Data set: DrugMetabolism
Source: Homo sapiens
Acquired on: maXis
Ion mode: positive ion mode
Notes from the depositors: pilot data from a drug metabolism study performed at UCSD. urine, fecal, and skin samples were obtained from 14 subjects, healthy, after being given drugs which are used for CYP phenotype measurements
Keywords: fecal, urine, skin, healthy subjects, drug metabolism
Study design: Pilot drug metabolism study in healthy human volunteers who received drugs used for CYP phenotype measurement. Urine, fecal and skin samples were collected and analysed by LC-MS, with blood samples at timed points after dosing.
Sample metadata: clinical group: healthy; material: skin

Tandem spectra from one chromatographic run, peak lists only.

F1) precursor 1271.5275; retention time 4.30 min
1271.526 <100.0>; 1269.428 <0.9>; 1268.585 <1.0>; 1212.512 <3.3>; 1211.498 <7.5>; 1153.490 <1.4>; 1152.487 <2.5>; 1151.488 <5.1>; 1135.621 <0.8>; 1092.454 <1.1>; 1091.433 <1.3>; 1067.882 <0.9>; 1031.456 <2.3>; 1022.177 <1.0>; 973.515 <1.0>; 971.444 <1.3>; 911.410 <1.3>; 851.355 <1.4>; 792.481 <0.9>; 763.317 <0.9>; 741.391 <0.8>; 710.356 <1.2>; 651.730 <0.9>; 649.336 <0.8>; 593.767 <0.9>; 590.322 <1.2>; 351.215 <0.8>; 245.119 <0.8>

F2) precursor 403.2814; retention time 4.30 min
403.281 <100.0>; 401.266 <14.8>; 401.231 <16.2>; 400.345 <2.7>; 387.181 <2.9>; 385.265 <4.6>; 384.143 <3.0>; 383.135 <2.9>; 369.198 <2.8>; 362.117 <2.8>; 351.157 <2.6>; 343.113 <2.5>; 309.166 <2.6>; 302.077 <2.8>; 296.979 <2.6>; 270.113 <2.4>; 249.142 <3.1>; 233.071 <2.6>; 215.174 <2.9>; 213.125 <2.6>; 201.058 <3.1>; 197.085 <2.9>; 195.133 <2.6>; 189.001 <3.4>; 181.047 <5.6>; 179.066 <2.7>; 149.055 <3.7>; 109.099 <3.2>

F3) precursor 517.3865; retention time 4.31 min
517.388 <100.0>; 515.367 <44.2>; 515.245 <2.2>; 514.350 <4.8>; 513.293 <2.3>; 501.359 <4.5>; 499.298 <2.3>; 475.330 <2.3>; 457.379 <3.0>; 454.388 <3.0>; 433.789 <3.5>; 409.165 <2.3>; 387.251 <3.4>; 377.226 <2.3>; 377.139 <2.1>; 371.218 <2.9>; 362.213 <5.0>; 359.209 <3.5>; 311.245 <2.1>; 301.188 <5.0>; 281.165 <2.4>; 234.089 <2.7>; 218.989 <2.2>; 191.117 <2.7>; 184.074 <4.7>; 150.060 <2.8>; 147.099 <2.1>; 145.100 <2.6>

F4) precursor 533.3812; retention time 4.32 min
533.382 <100.0>; 531.366 <41.8>; 531.237 <1.2>; 530.352 <6.2>; 530.321 <1.8>; 513.288 <1.8>; 497.259 <1.3>; 473.310 <1.3>; 446.205 <1.3>; 415.281 <5.5>; 413.267 <2.0>; 405.656 <1.3>; 389.230 <3.0>; 379.274 <1.3>; 377.203 <1.8>; 337.101 <2.4>; 291.158 <1.8>; 267.163 <1.6>; 265.073 <1.3>; 261.116 <1.4>; 260.139 <1.9>; 252.129 <1.4>; 229.129 <1.9>; 208.079 <1.4>; 207.139 <1.3>; 177.121 <1.6>; 161.114 <1.5>; 138.090 <1.7>

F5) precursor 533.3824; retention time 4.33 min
533.383 <100.0>; 531.480 <2.0>; 531.365 <51.1>; 530.345 <4.5>; 513.316 <1.9>; 513.250 <1.6>; 493.333 <1.6>; 485.204 <1.6>; 473.330 <2.9>; 467.364 <1.7>; 438.326 <1.6>; 416.263 <1.8>; 415.276 <2.3>; 388.156 <1.8>; 317.175 <1.8>; 316.222 <1.8>; 306.215 <1.8>; 305.215 <1.9>; 303.194 <1.8>; 288.144 <1.7>; 281.089 <1.7>; 251.130 <4.5>; 235.809 <2.1>; 233.128 <1.7>; 165.089 <2.6>; 133.085 <3.0>; 123.039 <3.2>; 82.064 <1.6>

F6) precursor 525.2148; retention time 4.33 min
525.209 <100.0>; 523.362 <5.6>; 523.319 <9.2>; 523.287 <10.2>; 523.175 <5.0>; 522.980 <9.8>; 522.593 <5.6>; 522.571 <5.0>; 507.372 <8.5>; 489.345 <7.3>; 487.319 <5.0>; 473.362 <6.9>; 471.333 <5.5>; 413.264 <5.7>; 403.170 <7.6>; 375.132 <5.3>; 333.209 <8.4>; 323.226 <8.6>; 313.223 <5.7>; 305.095 <7.8>; 295.230 <10.7>; 253.141 <9.3>; 251.153 <5.2>; 157.083 <5.5>; 155.099 <5.9>; 149.055 <5.9>; 127.109 <5.5>; 121.096 <6.0>

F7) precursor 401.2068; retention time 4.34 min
401.204 <100.0>; 399.300 <3.7>; 399.279 <3.9>; 399.245 <4.4>; 399.214 <4.1>; 388.180 <2.0>; 385.267 <4.0>; 384.283 <2.0>; 383.293 <2.7>; 381.237 <2.0>; 377.001 <3.8>; 345.144 <14.8>; 309.135 <1.9>; 305.982 <2.0>; 305.227 <2.2>; 282.277 <4.5>; 271.072 <3.0>; 266.057 <2.5>; 259.152 <3.0>; 259.051 <2.2>; 249.190 <2.3>; 229.146 <2.3>; 209.114 <3.0>; 149.051 <2.0>; 133.977 <2.9>; 123.076 <2.0>; 121.097 <2.7>; 90.048 <2.8>

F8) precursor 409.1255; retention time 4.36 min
409.125 <100.0>; 407.286 <9.4>; 407.205 <6.7>; 407.142 <10.5>; 405.228 <5.1>; 394.294 <4.5>; 391.325 <7.3>; 391.159 <5.1>; 351.120 <4.3>; 346.163 <10.2>; 333.208 <4.5>; 327.252 <11.3>; 311.152 <4.5>; 300.152 <6.1>; 287.089 <5.9>; 253.187 <4.8>; 242.988 <5.6>; 231.031 <4.5>; 209.121 <5.6>; 167.111 <5.4>; 164.084 <4.2>; 163.072 <4.5>; 161.118 <6.1>; 151.061 <6.1>; 149.129 <7.8>; 147.080 <4.2>; 105.038 <5.3>; 83.060 <6.7>

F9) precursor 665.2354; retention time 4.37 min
663.426 <6.4>; 663.371 <2.3>; 662.395 <2.9>; 407.064 <2.3>; 398.211 <2.1>; 353.119 <3.4>; 352.124 <31.8>; 351.121 <100.0>; 347.179 <4.6>; 339.194 <2.4>; 339.110 <3.5>; 338.109 <11.0>; 337.105 <64.6>; 335.128 <4.0>; 333.210 <4.5>; 227.200 <4.0>; 189.769 <2.3>; 177.110 <5.6>; 175.094 <2.3>; 168.102 <2.4>; 155.095 <3.0>; 146.094 <2.9>; 133.082 <11.8>; 124.075 <3.5>; 102.063 <5.3>; 89.054 <7.1>; 87.040 <2.6>; 80.050 <4.8>

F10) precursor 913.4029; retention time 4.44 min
913.400 <100.0>; 909.588 <9.6>; 909.262 <9.8>; 909.066 <6.2>; 876.250 <6.7>; 866.076 <6.4>; 865.077 <6.9>; 854.364 <6.2>; 853.348 <8.2>; 800.714 <6.2>; 781.657 <6.0>; 735.992 <5.8>; 658.382 <6.0>; 595.281 <6.4>; 501.204 <6.4>; 479.294 <6.2>; 415.208 <10.7>; 397.256 <5.6>; 373.200 <6.2>; 357.144 <13.4>; 355.160 <5.6>; 334.105 <6.2>; 286.716 <7.8>; 249.159 <7.8>; 232.125 <6.4>; 218.089 <6.4>; 177.104 <6.5>; 101.053 <6.0>

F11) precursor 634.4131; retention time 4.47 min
634.408 <4.5>; 632.375 <12.2>; 631.382 <10.9>; 617.414 <5.5>; 616.410 <5.1>; 578.452 <3.8>; 472.361 <15.2>; 455.359 <34.4>; 454.353 <90.9>; 436.337 <14.8>; 424.343 <8.6>; 403.211 <3.7>; 367.139 <5.9>; 366.136 <16.1>; 365.137 <100.0>; 337.105 <5.4>; 293.194 <3.8>; 243.150 <6.7>; 232.135 <5.7>; 221.135 <4.4>; 199.123 <10.7>; 172.096 <4.7>; 154.085 <17.2>; 144.071 <6.8>; 142.082 <18.4>; 133.083 <9.7>; 124.072 <4.4>; 89.054 <6.7>

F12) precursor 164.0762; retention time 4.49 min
164.078 <38.6>; 106.033 <10.1>; 105.029 <100.0>

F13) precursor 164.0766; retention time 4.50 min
164.077 <27.5>; 106.034 <6.3>; 105.029 <100.0>

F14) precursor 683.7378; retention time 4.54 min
683.734 <100.0>; 682.085 <9.4>; 681.738 <13.9>; 681.509 <2.7>; 681.470 <3.5>; 681.394 <10.6>; 680.461 <12.5>; 680.357 <3.6>; 367.144 <4.2>; 366.141 <18.1>; 365.136 <11.4>; 339.108 <2.9>; 338.105 <9.8>; 337.106 <9.2>; 311.198 <3.1>; 291.234 <3.6>; 276.159 <2.7>; 265.166 <2.7>; 221.134 <2.8>; 210.113 <4.9>; 199.123 <3.2>; 188.101 <4.8>; 177.112 <4.6>; 166.088 <3.7>; 144.074 <8.6>; 133.083 <12.9>; 102.064 <3.6>; 89.054 <6.2>

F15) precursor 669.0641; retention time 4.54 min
669.059 <100.0>; 667.397 <15.3>; 667.060 <13.7>; 666.720 <12.4>; 661.741 <2.8>; 661.396 <3.4>; 495.256 <2.7>; 451.227 <2.1>; 365.136 <2.6>; 291.228 <3.0>; 254.138 <2.8>; 247.204 <2.6>; 243.150 <2.3>; 232.128 <4.4>; 221.145 <3.9>; 177.108 <7.6>; 168.108 <2.2>; 166.090 <4.7>; 146.091 <4.4>; 144.074 <3.2>; 133.082 <12.3>; 124.078 <3.9>; 117.087 <4.2>; 102.062 <2.5>; 89.054 <8.5>; 87.038 <3.5>; 85.094 <2.1>; 80.049 <2.2>

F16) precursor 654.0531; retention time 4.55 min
654.050 <100.0>; 652.386 <17.7>; 652.041 <8.4>; 651.429 <3.2>; 640.348 <2.4>; 451.233 <2.7>; 407.215 <2.2>; 365.138 <9.8>; 353.174 <11.5>; 335.165 <8.2>; 265.161 <2.3>; 232.128 <2.5>; 221.137 <4.5>; 212.131 <2.2>; 210.119 <5.8>; 199.124 <3.8>; 188.103 <2.2>; 184.074 <3.0>; 177.111 <7.7>; 166.088 <4.3>; 165.089 <2.3>; 157.083 <3.6>; 155.097 <5.3>; 146.091 <5.5>; 133.083 <14.8>; 124.078 <4.1>; 89.056 <11.9>; 80.050 <3.1>

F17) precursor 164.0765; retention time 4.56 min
164.076 <31.0>; 106.032 <9.9>; 105.029 <100.0>

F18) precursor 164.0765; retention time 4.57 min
164.077 <32.8>; 106.033 <11.0>; 105.029 <100.0>

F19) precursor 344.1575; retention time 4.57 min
164.076 <11.1>; 163.073 <100.0>; 105.029 <14.8>

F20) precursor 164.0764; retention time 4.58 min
164.077 <35.7>; 106.033 <10.0>; 105.029 <100.0>

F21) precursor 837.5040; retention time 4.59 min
837.499 <100.0>; 835.522 <12.6>; 835.020 <12.1>; 834.491 <3.6>; 827.012 <1.0>; 826.509 <0.9>; 804.999 <0.7>; 804.494 <1.2>; 794.435 <0.7>; 407.203 <0.7>; 309.198 <0.9>; 292.235 <1.0>; 291.231 <2.1>; 265.164 <1.0>; 254.147 <1.0>; 247.204 <1.2>; 243.153 <1.0>; 221.139 <1.1>; 210.113 <0.7>; 199.126 <1.2>; 188.100 <0.9>; 177.111 <3.2>; 175.096 <0.9>; 166.087 <1.1>; 155.096 <0.8>; 133.083 <4.0>; 89.054 <2.1>; 87.038 <0.8>

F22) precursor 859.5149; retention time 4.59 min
859.513 <100.0>; 857.536 <9.0>; 857.032 <13.0>; 856.502 <3.7>; 855.565 <1.6>; 848.523 <0.9>; 827.497 <0.9>; 827.011 <1.0>; 826.503 <1.3>; 683.906 <1.2>; 407.204 <1.3>; 309.190 <1.0>; 291.232 <2.1>; 289.187 <1.0>; 265.163 <1.5>; 254.142 <1.0>; 247.204 <1.9>; 243.150 <1.1>; 232.127 <1.2>; 221.137 <2.0>; 177.110 <3.5>; 166.089 <0.9>; 161.114 <1.0>; 144.076 <1.0>; 133.082 <3.7>; 131.067 <1.2>; 89.054 <2.4>; 85.094 <0.9>

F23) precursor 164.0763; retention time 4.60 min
164.076 <34.9>; 106.033 <12.6>; 105.029 <100.0>

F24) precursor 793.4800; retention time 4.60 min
793.473 <100.0>; 791.497 <11.7>; 790.994 <11.2>; 790.462 <3.7>; 760.970 <1.2>; 760.466 <0.9>; 451.228 <0.8>; 335.258 <1.2>; 292.235 <1.2>; 291.231 <3.0>; 265.163 <2.8>; 247.203 <2.2>; 243.149 <2.0>; 221.139 <3.4>; 219.122 <0.8>; 199.125 <1.6>; 188.101 <1.0>; 177.110 <6.0>; 175.096 <1.2>; 166.088 <1.8>; 165.088 <0.9>; 155.098 <2.1>; 133.082 <7.1>; 131.066 <1.5>; 127.144 <0.8>; 124.077 <1.0>; 89.055 <3.1>; 87.040 <1.8>

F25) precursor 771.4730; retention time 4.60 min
769.481 <80.6>; 768.976 <100.0>; 768.453 <52.2>; 760.969 <12.1>; 407.201 <10.1>; 353.217 <11.7>; 335.256 <11.0>; 291.232 <36.4>; 287.178 <15.6>; 265.164 <31.3>; 247.204 <24.2>; 243.150 <25.2>; 237.141 <9.9>; 221.137 <32.8>; 199.124 <19.6>; 188.102 <14.9>; 177.110 <68.9>; 175.093 <18.1>; 166.088 <12.2>; 155.097 <26.2>; 146.090 <13.3>; 133.083 <84.0>; 131.067 <12.5>; 124.077 <12.1>; 121.062 <14.9>; 117.088 <12.2>; 89.056 <39.1>; 87.039 <17.2>

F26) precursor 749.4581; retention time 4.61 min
747.472 <72.1>; 746.962 <100.0>; 746.439 <41.3>; 738.958 <12.5>; 716.933 <10.5>; 451.229 <9.3>; 291.232 <39.6>; 287.178 <9.4>; 265.167 <19.2>; 247.206 <32.0>; 243.150 <33.0>; 221.136 <53.2>; 219.122 <8.7>; 199.124 <26.7>; 188.101 <12.2>; 177.109 <67.7>; 175.095 <22.9>; 166.088 <9.8>; 165.089 <13.1>; 155.098 <32.6>; 147.077 <9.1>; 146.091 <21.5>; 133.083 <92.2>; 131.065 <16.3>; 124.076 <12.5>; 121.062 <20.9>; 89.054 <45.3>; 87.039 <16.2>

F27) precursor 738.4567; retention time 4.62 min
738.463 <74.0>; 736.487 <25.7>; 736.422 <26.3>; 735.922 <30.7>; 735.426 <52.4>; 734.923 <16.5>; 495.251 <21.6>; 451.231 <27.6>; 407.202 <26.0>; 355.228 <24.7>; 333.217 <37.5>; 311.201 <23.5>; 298.168 <20.4>; 291.231 <42.6>; 276.156 <19.9>; 254.143 <27.4>; 247.204 <30.8>; 232.127 <38.5>; 221.136 <31.0>; 210.116 <25.6>; 188.102 <36.3>; 177.110 <73.9>; 175.094 <17.5>; 166.087 <26.0>; 144.076 <28.3>; 133.082 <100.0>; 131.067 <17.1>; 89.055 <66.0>

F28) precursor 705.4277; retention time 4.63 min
705.422 <69.0>; 703.444 <6.7>; 702.942 <7.7>; 702.413 <2.6>; 366.140 <20.1>; 365.136 <100.0>; 291.232 <2.8>; 221.137 <4.5>; 177.111 <4.6>; 133.084 <6.0>; 89.055 <3.8>

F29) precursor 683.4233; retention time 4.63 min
681.431 <61.3>; 680.925 <70.6>; 680.398 <38.1>; 672.418 <12.6>; 366.141 <13.3>; 365.137 <16.0>; 309.190 <9.7>; 291.231 <35.8>; 287.174 <9.7>; 265.164 <26.7>; 255.230 <9.8>; 247.205 <27.5>; 243.151 <22.5>; 221.137 <38.7>; 210.114 <9.7>; 199.125 <31.4>; 177.111 <100.0>; 165.089 <14.9>; 155.098 <22.8>; 146.090 <12.6>; 144.074 <11.1>; 133.082 <95.0>; 131.066 <9.7>; 127.145 <9.8>; 124.078 <21.8>; 121.061 <11.3>; 89.056 <50.3>; 87.039 <18.4>

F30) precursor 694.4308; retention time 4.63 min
694.435 <46.6>; 692.394 <17.3>; 691.899 <36.7>; 691.460 <19.7>; 691.396 <46.3>; 495.253 <21.6>; 451.231 <28.1>; 407.203 <29.3>; 333.216 <21.2>; 311.704 <15.9>; 311.201 <24.6>; 298.171 <17.3>; 292.236 <15.9>; 291.230 <33.0>; 289.189 <18.3>; 276.153 <24.3>; 254.141 <31.0>; 247.204 <17.3>; 232.127 <34.3>; 221.138 <23.2>; 210.115 <35.7>; 188.100 <28.4>; 177.111 <40.6>; 166.089 <47.0>; 144.075 <37.4>; 133.083 <100.0>; 89.054 <54.6>; 87.039 <17.5>

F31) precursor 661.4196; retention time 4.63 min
659.418 <53.7>; 658.915 <61.9>; 658.386 <35.8>; 650.406 <13.4>; 365.137 <46.6>; 335.258 <11.2>; 309.192 <11.0>; 291.232 <38.0>; 265.166 <25.8>; 247.205 <20.7>; 243.151 <24.8>; 221.136 <42.0>; 209.117 <12.7>; 199.123 <25.0>; 188.102 <12.3>; 177.110 <77.3>; 175.094 <10.4>; 165.088 <21.5>; 155.097 <25.5>; 146.090 <19.1>; 133.083 <100.0>; 131.067 <13.3>; 124.077 <19.2>; 121.062 <11.6>; 102.063 <12.8>; 89.055 <57.0>; 87.040 <13.6>; 85.096 <11.7>

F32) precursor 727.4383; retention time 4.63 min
727.435 <100.0>; 725.458 <10.1>; 724.955 <9.8>; 724.422 <2.2>; 716.443 <1.3>; 694.934 <1.1>; 451.228 <1.0>; 311.200 <0.9>; 291.233 <2.1>; 265.162 <2.7>; 247.207 <1.3>; 243.152 <2.7>; 232.127 <1.1>; 221.138 <4.1>; 199.123 <1.9>; 188.102 <1.3>; 177.111 <3.9>; 166.089 <1.9>; 165.088 <1.3>; 155.098 <1.2>; 146.089 <1.5>; 144.074 <1.8>; 134.086 <1.2>; 133.083 <7.6>; 124.078 <1.3>; 121.061 <1.0>; 102.062 <1.4>; 89.054 <4.6>

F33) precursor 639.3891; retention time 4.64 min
639.382 <100.0>; 637.403 <3.2>; 636.903 <4.3>; 636.372 <2.5>; 628.392 <1.1>; 292.235 <0.7>; 291.234 <2.2>; 265.166 <1.3>; 247.204 <1.7>; 243.150 <1.9>; 221.139 <3.9>; 210.118 <0.9>; 209.116 <0.8>; 199.124 <3.0>; 177.111 <6.5>; 166.088 <1.2>; 165.089 <1.4>; 155.097 <2.0>; 146.091 <0.8>; 134.087 <0.7>; 133.083 <6.5>; 131.068 <0.8>; 127.146 <0.7>; 124.077 <2.0>; 121.061 <1.3>; 102.064 <0.9>; 89.055 <4.5>; 87.041 <1.2>

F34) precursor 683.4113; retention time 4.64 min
683.408 <100.0>; 681.429 <5.1>; 680.924 <5.3>; 680.400 <2.5>; 672.418 <1.2>; 366.136 <0.8>; 365.135 <2.1>; 291.231 <2.6>; 247.203 <1.4>; 243.153 <2.1>; 221.137 <2.9>; 210.117 <1.7>; 199.122 <1.5>; 188.103 <2.4>; 177.110 <6.1>; 175.092 <0.9>; 166.090 <0.9>; 165.087 <0.7>; 155.098 <1.2>; 146.093 <1.4>; 144.075 <1.2>; 133.083 <6.9>; 131.066 <0.9>; 124.078 <1.1>; 117.085 <0.7>; 102.062 <0.9>; 89.055 <3.1>; 87.041 <0.8>

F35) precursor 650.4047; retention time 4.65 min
648.374 <35.7>; 647.880 <54.8>; 647.425 <37.9>; 647.366 <75.3>; 646.872 <25.0>; 451.232 <43.4>; 407.206 <35.9>; 355.228 <23.4>; 353.177 <30.3>; 337.106 <47.2>; 333.219 <39.1>; 311.705 <24.1>; 311.203 <51.7>; 291.230 <41.6>; 276.159 <34.4>; 254.141 <47.0>; 247.203 <40.9>; 232.130 <39.7>; 210.114 <41.4>; 188.101 <56.4>; 184.072 <35.3>; 177.111 <64.1>; 166.088 <79.4>; 144.075 <39.3>; 133.082 <100.0>; 89.054 <93.2>; 87.039 <32.3>; 85.096 <25.2>

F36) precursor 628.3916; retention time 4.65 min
628.393 <32.4>; 626.354 <15.3>; 625.857 <24.3>; 625.356 <46.0>; 565.320 <21.5>; 495.258 <17.9>; 451.228 <25.5>; 445.371 <16.4>; 407.206 <19.9>; 333.215 <23.9>; 311.202 <36.2>; 291.231 <39.6>; 289.188 <15.5>; 276.155 <25.8>; 254.143 <37.5>; 247.204 <22.9>; 232.130 <39.5>; 221.136 <20.0>; 210.117 <46.2>; 188.100 <42.5>; 177.111 <43.5>; 175.095 <15.6>; 166.088 <43.7>; 165.089 <19.8>; 144.074 <24.8>; 133.082 <100.0>; 89.055 <71.8>; 87.040 <15.3>

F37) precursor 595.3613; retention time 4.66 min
595.356 <100.0>; 593.377 <3.5>; 592.871 <4.7>; 592.350 <3.0>; 584.867 <1.2>; 584.366 <1.1>; 292.242 <0.7>; 291.230 <2.1>; 265.164 <2.3>; 247.206 <1.6>; 243.146 <0.9>; 221.136 <3.2>; 209.115 <1.0>; 199.124 <2.4>; 191.107 <0.6>; 188.101 <0.8>; 177.110 <5.5>; 168.104 <0.6>; 165.087 <2.0>; 155.097 <1.7>; 146.090 <1.1>; 133.083 <8.4>; 124.076 <1.2>; 121.060 <2.2>; 102.065 <0.9>; 89.055 <4.3>; 87.039 <0.9>; 85.096 <1.5>

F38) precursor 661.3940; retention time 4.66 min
661.394 <100.0>; 659.420 <6.7>; 659.057 <1.5>; 658.908 <8.1>; 658.383 <3.7>; 650.396 <1.5>; 419.223 <1.3>; 365.137 <1.5>; 291.230 <3.1>; 281.248 <2.6>; 265.161 <2.0>; 247.203 <1.7>; 243.149 <3.1>; 221.138 <4.0>; 199.124 <3.7>; 188.103 <1.8>; 178.118 <1.8>; 177.110 <8.4>; 166.087 <1.7>; 165.088 <2.3>; 155.097 <1.3>; 146.089 <2.8>; 144.075 <2.3>; 133.082 <12.8>; 124.077 <2.0>; 121.058 <1.3>; 89.056 <6.9>; 87.039 <1.8>

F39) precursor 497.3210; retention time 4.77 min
497.320 <100.0>; 495.388 <5.0>; 495.347 <2.0>; 495.319 <1.7>; 494.813 <2.1>; 494.315 <2.4>; 486.838 <1.2>; 486.328 <0.9>; 395.224 <1.1>; 328.199 <0.9>; 327.202 <2.7>; 221.137 <2.6>; 199.124 <1.5>; 177.110 <7.3>; 175.096 <0.9>; 169.193 <1.4>; 166.088 <1.3>; 155.096 <1.5>; 146.089 <0.8>; 133.082 <9.8>; 131.065 <0.8>; 127.144 <1.0>; 124.078 <1.8>; 113.129 <1.1>; 99.112 <1.8>; 89.054 <8.1>; 87.038 <0.8>; 85.096 <2.0>

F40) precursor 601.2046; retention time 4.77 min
601.204 <100.0>; 599.423 <0.5>; 599.354 <0.6>; 598.456 <0.5>; 598.398 <1.1>; 584.448 <0.6>; 583.448 <1.6>; 480.171 <1.0>; 479.169 <3.0>; 415.251 <0.6>; 382.089 <0.5>; 381.095 <5.5>; 365.132 <0.8>; 335.259 <0.5>; 265.142 <0.6>; 261.104 <0.7>; 233.078 <4.7>; 221.139 <0.6>; 214.152 <0.5>; 210.116 <1.0>; 190.119 <0.7>; 188.101 <1.0>; 177.112 <2.3>; 144.074 <0.6>; 133.083 <1.6>; 102.062 <0.7>; 89.055 <0.6>; 85.095 <0.8>

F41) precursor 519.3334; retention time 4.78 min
519.333 <38.6>; 517.372 <100.0>; 133.084 <2.0>

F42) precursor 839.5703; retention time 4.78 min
839.569 <100.0>; 837.991 <0.6>; 837.555 <1.5>; 836.500 <0.6>; 835.617 <1.0>; 177.110 <0.5>

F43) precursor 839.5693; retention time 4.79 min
839.569 <100.0>; 837.549 <0.7>; 836.620 <0.9>; 835.618 <1.2>

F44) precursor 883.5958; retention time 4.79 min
883.596 <100.0>; 881.653 <0.7>; 881.585 <0.6>; 880.649 <0.7>; 879.648 <1.0>; 283.262 <4.3>; 221.137 <1.1>; 177.109 <1.5>; 146.091 <0.6>; 133.082 <1.6>; 89.056 <1.4>

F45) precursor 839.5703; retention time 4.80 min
839.570 <100.0>; 836.617 <0.8>; 835.619 <1.5>; 284.267 <0.7>; 283.264 <4.1>; 221.137 <1.0>; 188.104 <0.5>; 177.111 <1.5>; 168.104 <0.7>; 146.091 <0.6>; 133.083 <2.2>; 124.076 <0.7>; 117.088 <0.5>; 89.055 <1.4>

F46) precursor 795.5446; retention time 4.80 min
795.544 <100.0>; 791.600 <0.7>

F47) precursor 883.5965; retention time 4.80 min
883.596 <100.0>; 880.644 <0.8>; 879.645 <1.4>; 283.263 <1.3>; 177.110 <0.9>; 133.083 <0.8>

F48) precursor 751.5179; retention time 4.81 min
751.518 <100.0>

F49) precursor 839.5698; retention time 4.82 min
839.569 <100.0>; 835.615 <1.1>; 283.263 <2.8>; 177.109 <1.1>; 133.082 <1.1>; 89.055 <1.1>

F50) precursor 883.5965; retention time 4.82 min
883.596 <100.0>; 880.644 <0.6>; 879.649 <0.9>

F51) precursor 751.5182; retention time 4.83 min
751.518 <100.0>
